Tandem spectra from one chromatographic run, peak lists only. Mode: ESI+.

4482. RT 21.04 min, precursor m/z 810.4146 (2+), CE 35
moz:665.8174; i:13
moz:666.4733; i:3
moz:679.9385; i:55
moz:722.5555; i:15
moz:727.8912; i:5
moz:736.4590; i:100
moz:787.8607; i:13
moz:788.4962; i:5
moz:792.7961; i:5
moz:793.5276; i:8
moz:801.5298; i:6
moz:994.4138; i:5
moz:1065.4253; i:11
moz:1066.4646; i:3
moz:1164.4893; i:24
moz:1165.4661; i:7
moz:1221.5205; i:11
moz:1222.5436; i:4

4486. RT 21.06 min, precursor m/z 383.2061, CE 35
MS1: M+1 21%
moz:311.0873; i:5
moz:313.9377; i:7
moz:329.0693; i:8
moz:337.1864; i:3
moz:347.0712; i:29
moz:365.0301; i:100

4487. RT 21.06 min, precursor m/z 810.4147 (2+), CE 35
moz:666.0922; i:23
moz:679.8089; i:45
moz:680.5061; i:47
moz:722.6234; i:20
moz:727.7012; i:6
moz:736.3369; i:100
moz:737.0591; i:78
moz:788.0692; i:25
moz:788.9850; i:5
moz:793.5929; i:11
moz:994.4250; i:7
moz:1065.4663; i:12
moz:1066.5399; i:7
moz:1164.5020; i:29
moz:1165.4629; i:17
moz:1166.5000; i:5
moz:1221.4329; i:12
moz:1222.4603; i:8

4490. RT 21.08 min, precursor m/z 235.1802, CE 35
moz:86.0368; i:100
moz:87.0575; i:5

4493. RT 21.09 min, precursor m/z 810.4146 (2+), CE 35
moz:666.0602; i:22
moz:680.0143; i:81
moz:680.9911; i:12
moz:722.3598; i:11
moz:723.0831; i:13
moz:727.9243; i:11
moz:736.3491; i:100
moz:737.0488; i:74
moz:787.8486; i:16
moz:788.5645; i:14
moz:793.2314; i:11
moz:994.3890; i:6
moz:1065.4326; i:15
moz:1066.4497; i:8
moz:1164.4973; i:31
moz:1165.4430; i:18
moz:1221.4642; i:13
moz:1222.5677; i:8

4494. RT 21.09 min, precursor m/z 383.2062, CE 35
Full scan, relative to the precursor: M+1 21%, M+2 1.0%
moz:311.1341; i:5
moz:315.0074; i:4
moz:329.2094; i:6
moz:337.2147; i:4
moz:347.1203; i:25
moz:365.0607; i:100

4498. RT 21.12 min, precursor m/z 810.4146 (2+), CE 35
moz:666.2367; i:25
moz:679.8044; i:48
moz:680.4923; i:41
moz:722.6429; i:22
moz:727.7606; i:9
moz:736.3532; i:100
moz:737.0330; i:74
moz:788.0068; i:23
moz:788.8810; i:6
moz:793.4599; i:12
moz:994.3663; i:7
moz:1065.4630; i:13
moz:1066.5266; i:6
moz:1164.4960; i:30
moz:1165.4969; i:18
moz:1166.6106; i:5
moz:1221.5382; i:12
moz:1222.5614; i:9

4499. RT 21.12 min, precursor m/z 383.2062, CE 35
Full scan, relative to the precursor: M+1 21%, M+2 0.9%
moz:311.3369; i:3
moz:314.2346; i:3
moz:315.0816; i:9
moz:329.0480; i:8
moz:337.1580; i:3
moz:347.1186; i:26
moz:365.0755; i:100

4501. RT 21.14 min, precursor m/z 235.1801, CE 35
moz:86.0324; i:100
moz:87.0500; i:6

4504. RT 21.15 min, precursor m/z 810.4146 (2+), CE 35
moz:666.0395; i:23
moz:679.8568; i:48
moz:680.4893; i:47
moz:722.5423; i:20
moz:727.7686; i:6
moz:736.3784; i:100
moz:737.0894; i:78
moz:787.8802; i:15
moz:788.5964; i:16
moz:793.1826; i:13
moz:794.1549; i:7
moz:994.4717; i:8
moz:1065.4243; i:15
moz:1066.5408; i:6
moz:1164.4509; i:28
moz:1165.5327; i:16
moz:1221.5403; i:14
moz:1222.4673; i:9

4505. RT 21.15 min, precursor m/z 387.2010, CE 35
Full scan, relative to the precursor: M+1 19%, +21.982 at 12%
moz:133.1591; i:2
moz:139.1030; i:6
moz:171.1758; i:3
moz:189.1367; i:6
moz:207.0667; i:18
moz:225.0953; i:100

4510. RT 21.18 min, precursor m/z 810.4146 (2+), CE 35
moz:666.0175; i:25
moz:679.9963; i:86
moz:680.9069; i:13
moz:722.6655; i:23
moz:727.7021; i:10
moz:736.3623; i:100
moz:737.0245; i:81
moz:788.0550; i:28
moz:788.9745; i:5
moz:793.5529; i:11
moz:994.3665; i:8
moz:1065.4138; i:14
moz:1066.4236; i:8
moz:1164.5468; i:33
moz:1165.5042; i:19
moz:1166.5363; i:7
moz:1221.4940; i:15
moz:1222.5353; i:7

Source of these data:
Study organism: Cucurbita maxima
Mass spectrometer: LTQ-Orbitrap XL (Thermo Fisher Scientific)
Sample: organism: Cucurbita maxima; treatment: boiled; tissue: fruit; isolate: KDRI2022_SE67_CM0001
Title: LC-MS analysis of boiled squash
Repository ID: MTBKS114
